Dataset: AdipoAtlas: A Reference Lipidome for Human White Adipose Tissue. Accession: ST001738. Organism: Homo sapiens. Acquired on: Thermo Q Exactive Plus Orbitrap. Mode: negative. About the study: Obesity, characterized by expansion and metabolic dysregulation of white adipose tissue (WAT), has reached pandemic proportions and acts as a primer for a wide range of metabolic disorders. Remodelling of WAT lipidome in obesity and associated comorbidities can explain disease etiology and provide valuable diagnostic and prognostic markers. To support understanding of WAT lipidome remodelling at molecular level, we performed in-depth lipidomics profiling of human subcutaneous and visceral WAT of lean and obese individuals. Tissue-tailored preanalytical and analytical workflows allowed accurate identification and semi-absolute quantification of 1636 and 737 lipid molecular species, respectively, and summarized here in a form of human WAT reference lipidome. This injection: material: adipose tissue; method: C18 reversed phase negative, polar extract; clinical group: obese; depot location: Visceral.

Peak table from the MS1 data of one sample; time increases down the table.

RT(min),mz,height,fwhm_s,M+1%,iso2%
20.51,1036.625,7.9e4,22,-,-
20.52,160.976,1.5e5,9,-,-
20.52,684.615,5.2e4,10,47,-
20.59,134.865,1.1e6,9,-,-
20.59,160.976,1.5e5,3,-,-
20.59,652.589,4.8e5,10,46,10
20.59,642.560,8.4e4,9,39,30
20.59,1383.872,7.5e4,8,70,29
20.60,859.690,1.4e5,15,-,-
20.61,693.614,7.9e4,10,-,-
20.61,1004.725,4.6e4,12,75,-
20.65,160.976,1.6e5,5,-,-
20.66,666.596,2.6e5,11,-,-
20.66,669.579,1.9e5,10,-,-
20.66,695.594,1.2e5,10,-,-
20.66,860.695,1.0e5,16,31,-
20.66,668.593,6.7e4,10,63,-
20.66,1092.769,5.6e4,19,75,-
20.66,744.555,5.0e4,10,49,-
20.66,746.592,4.5e4,10,-,-
20.67,157.872,5.1e4,16,-,-
20.70,668.576,3.5e5,10,-,-
20.70,670.571,1.0e5,9,-,-
20.70,696.598,5.7e4,8,23,-
20.72,671.575,5.1e4,10,-,-
20.72,712.562,4.0e4,8,-,-
20.76,711.558,8.2e4,9,-,-
20.77,158.978,1.1e6,30,-,-
20.78,694.617,4.9e4,15,56,-
20.79,640.580,4.2e5,10,47,32
20.79,624.594,1.1e5,9,43,-
20.80,667.599,1.7e5,19,45,11
20.84,1181.797,1.0e5,11,-,-
20.87,160.976,1.6e5,13,-,-
20.87,834.679,7.1e4,15,-,-
20.87,874.699,4.2e4,11,59,-
20.88,760.607,1.1e5,11,51,-
20.88,756.591,7.5e4,14,64,-
20.89,842.672,1.5e5,10,52,-
20.89,1180.793,1.4e5,10,-,-
20.89,718.616,1.0e5,10,-,-
20.89,646.612,7.3e4,6,57,-
20.89,1182.800,4.9e4,11,26,-
20.89,1248.781,4.5e4,10,60,-
20.91,806.596,6.4e4,10,54,-
20.91,685.591,1.2e5,12,-,-
20.91,719.619,5.0e4,10,-,-
20.91,711.617,4.0e4,10,-,-
20.95,158.978,1.1e6,8,-,-
20.95,682.591,9.6e5,11,-,-
20.95,709.610,3.0e5,11,49,-
20.95,913.663,2.9e5,20,-,-
20.95,684.587,2.7e5,11,-,-
20.95,915.669,5.1e4,16,-,-
20.95,1050.641,4.6e4,19,-,-
20.95,785.651,4.0e4,13,49,-
20.97,981.650,1.6e5,18,48,-
20.98,1049.637,7.6e4,23,-,-
20.99,718.635,5.9e4,10,53,-
20.99,1117.625,4.9e4,15,-,-
21.00,914.666,1.6e5,21,-,-
21.00,1106.785,1.0e5,12,64,-
21.07,160.976,1.6e5,3,-,-
21.07,1086.728,6.7e4,10,-,-
21.08,1018.741,1.7e5,11,62,27
21.09,690.640,5.6e4,10,-,-
21.11,160.976,1.6e5,3,-,-
21.12,620.597,4.0e4,10,-,-
21.13,656.575,5.5e5,11,44,29
21.13,684.599,8.7e4,13,-,-
21.14,734.592,7.1e4,9,41,-
21.15,760.607,8.2e4,12,-,-
21.15,646.612,5.3e4,8,62,-
21.16,669.614,5.8e4,8,-,-
21.16,685.590,1.3e5,10,-,-
21.17,706.635,1.7e5,11,53,13
21.17,724.872,9.4e4,15,23,-
21.17,634.890,4.9e4,18,-,-
21.17,728.560,4.1e4,10,-,-
21.18,683.594,5.6e5,13,-,-
21.18,656.885,1.7e5,22,-,-
21.19,580.865,4.4e4,24,-,-
21.20,786.843,5.5e4,18,-,-
21.21,684.586,2.2e5,12,-,-
21.21,718.616,9.0e4,11,58,-
21.21,572.851,7.6e4,26,-,-
21.21,806.597,6.7e4,10,-,-
21.21,640.839,4.6e4,25,-,-
21.21,761.611,4.5e4,11,-,-
21.22,682.591,9.6e5,11,-,-
21.22,709.610,3.1e5,12,49,-
21.22,160.976,1.7e5,3,-,-
21.22,718.855,9.5e4,20,-,-
21.22,508.876,7.7e4,54,-,-
21.22,792.860,6.5e4,12,-,-
21.22,521.913,6.4e4,20,39,-
21.22,714.844,5.5e4,13,-,-
21.22,216.937,5.0e4,50,-,-
21.23,440.889,7.8e4,51,-,-
21.23,298.887,4.7e4,25,-,-
21.23,364.877,4.5e4,23,-,-
21.24,372.901,5.7e4,57,-,-
21.25,578.869,1.4e5,19,-,-
21.25,512.878,7.7e4,23,-,-
21.25,424.911,5.1e4,28,-,-
21.26,646.856,8.0e4,21,-,-
21.26,537.900,4.3e4,13,-,-
21.27,142.896,6.2e4,295,-,-
21.27,644.851,5.5e4,21,-,-
21.28,654.596,9.6e4,10,-,-
21.28,469.913,4.6e4,40,-,-
21.29,160.976,1.7e5,7,-,-
21.29,694.636,7.3e4,7,68,26
21.32,664.625,6.9e5,10,47,11
21.32,655.599,5.3e4,10,-,-
21.35,885.706,8.7e4,19,55,-
21.35,846.659,8.3e4,10,46,-
21.35,924.676,7.6e4,11,-,-
21.35,134.865,1.1e6,5,-,-
21.36,856.688,3.4e5,11,49,13
21.39,135.011,7.4e4,230,-,-
21.44,1120.800,5.1e4,14,62,-
21.45,927.678,6.6e5,19,56,-
21.45,995.665,3.0e5,20,54,20
21.45,1063.653,1.7e5,20,55,18
21.45,668.620,9.3e4,8,50,-
21.45,1131.640,8.8e4,21,61,-
21.45,799.667,7.2e4,12,68,21
21.45,1199.627,5.9e4,21,-,-
21.46,849.662,7.0e4,17,58,29
21.46,917.649,5.3e4,20,54,31
21.50,134.865,1.1e6,8,-,-
21.50,712.646,4.5e4,10,-,-
21.54,239.060,4.0e4,8,-,-
21.55,160.976,1.7e5,3,-,-
21.55,1061.775,5.3e4,16,75,-
21.56,697.610,1.2e5,10,-,-
21.56,970.756,1.1e5,10,57,19
21.61,160.976,1.8e5,6,-,-
21.61,682.626,1.4e5,10,-,-
21.61,112.987,6.5e4,17,-,-
21.63,681.623,6.2e5,10,-,-
21.63,670.591,2.7e5,10,47,32
21.63,698.614,4.9e4,9,-,-
21.64,706.635,1.4e5,10,54,16
21.65,134.865,1.2e6,6,-,-
21.68,134.866,4.1e5,3,-,-
21.69,134.865,1.2e6,3,-,-
21.73,160.976,1.8e5,4,-,-
21.74,652.625,9.9e4,10,50,16
21.76,668.612,2.2e5,9,57,34
21.76,695.629,7.8e4,10,68,-
21.79,160.976,1.9e5,5,-,-
21.80,692.656,7.5e4,8,51,-
21.83,720.651,5.6e4,10,-,-
21.86,160.976,1.7e5,3,-,-
21.91,232.915,8.6e4,178,-,-
21.92,576.864,6.8e4,84,-,-
21.93,1075.790,8.4e4,13,65,27
21.93,873.706,8.2e4,25,-,-
21.99,666.641,4.9e4,10,44,-
21.99,984.771,1.2e5,20,-,-
21.99,861.699,5.1e4,9,-,-
22.00,136.863,8.0e5,257,-,-
22.03,695.639,1.0e6,10,25,-
22.03,720.632,5.0e4,10,-,-
22.04,685.610,2.9e5,11,-,-
22.04,687.607,1.0e5,10,-,-
22.04,985.775,8.0e4,19,-,-
22.05,136.862,2.5e5,208,-,-
22.05,711.626,2.5e5,11,48,14
22.06,644.851,5.5e4,66,-,-
22.07,684.607,6.5e5,10,-,-
22.07,686.602,1.7e5,10,-,-
22.07,808.613,6.7e4,10,-,-
22.07,762.623,6.5e4,9,49,-
22.07,697.645,4.7e4,10,-,-
22.08,874.710,4.1e4,26,-,-
22.09,138.860,1.5e5,181,-,-
22.11,216.937,5.2e4,33,-,-
22.14,394.892,5.1e4,86,-,-
22.18,265.875,6.8e4,128,-,-
22.19,370.886,5.5e4,116,-,-
22.19,226.963,4.9e4,105,-,-
22.21,160.976,1.7e5,7,-,-
22.21,232.764,4.2e4,45,-,-
22.25,300.902,9.1e4,123,-,-
22.25,514.893,4.9e5,124,-,-
22.26,430.928,1.8e5,152,-,-
22.26,666.842,4.1e4,89,-,-
22.27,583.884,4.5e4,78,-,-
22.28,662.842,4.5e4,72,-,-
22.29,158.978,1.2e6,9,-,-
22.29,181.976,4.1e4,49,-,-
22.30,712.838,4.3e4,39,-,-
22.31,462.880,4.9e4,57,-,-
22.32,696.651,6.3e4,9,51,-
22.32,1089.806,4.1e4,10,-,-
22.33,191.946,5.2e4,81,-,-
22.36,998.787,1.9e5,12,69,27
